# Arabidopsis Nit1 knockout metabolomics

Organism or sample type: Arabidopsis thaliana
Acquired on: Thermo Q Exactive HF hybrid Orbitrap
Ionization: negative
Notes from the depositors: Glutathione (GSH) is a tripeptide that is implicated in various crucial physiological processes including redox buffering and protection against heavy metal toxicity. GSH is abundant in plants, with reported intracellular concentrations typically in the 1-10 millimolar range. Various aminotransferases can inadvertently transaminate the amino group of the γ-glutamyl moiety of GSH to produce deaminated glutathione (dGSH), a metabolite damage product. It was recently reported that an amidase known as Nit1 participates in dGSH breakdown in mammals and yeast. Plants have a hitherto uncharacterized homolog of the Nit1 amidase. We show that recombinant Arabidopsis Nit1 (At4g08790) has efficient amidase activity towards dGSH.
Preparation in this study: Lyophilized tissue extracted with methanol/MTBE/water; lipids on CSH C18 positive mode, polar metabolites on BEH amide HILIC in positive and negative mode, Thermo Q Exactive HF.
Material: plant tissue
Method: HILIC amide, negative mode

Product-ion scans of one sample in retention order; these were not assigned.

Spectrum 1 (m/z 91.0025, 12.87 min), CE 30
masses: [52.226, 66.478, 79.494]
heights: [1.000, 0.921, 0.965]

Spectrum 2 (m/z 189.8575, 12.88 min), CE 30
masses: [61.987, 143.864, 161.875, 189.858]
heights: [0.157, 1.000, 0.501, 0.153]

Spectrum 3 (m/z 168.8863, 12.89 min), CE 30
masses: [61.987, 122.893]
heights: [0.093, 1.000]

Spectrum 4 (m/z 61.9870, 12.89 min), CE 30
masses: [61.987]
heights: [1.000]

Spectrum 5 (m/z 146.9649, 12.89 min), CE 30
masses: [61.987]
heights: [1.000]

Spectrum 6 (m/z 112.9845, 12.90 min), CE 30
masses: [103.613, 104.733]
heights: [0.796, 1.000]

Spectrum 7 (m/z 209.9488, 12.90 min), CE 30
masses: [61.987, 209.949]
heights: [1.000, 0.731]

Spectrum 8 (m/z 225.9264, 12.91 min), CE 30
masses: [61.987, 225.926]
heights: [1.000, 0.601]

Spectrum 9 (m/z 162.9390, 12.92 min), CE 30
masses: [61.987]
heights: [1.000]

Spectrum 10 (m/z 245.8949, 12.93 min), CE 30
masses: [61.987, 199.902, 245.895]
heights: [1.000, 0.445, 0.454]

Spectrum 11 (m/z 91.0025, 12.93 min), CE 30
masses: [66.544, 74.837]
heights: [1.000, 0.980]

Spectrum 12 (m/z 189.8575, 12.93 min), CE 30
masses: [61.987, 143.864, 161.875, 189.858]
heights: [0.156, 1.000, 0.490, 0.160]
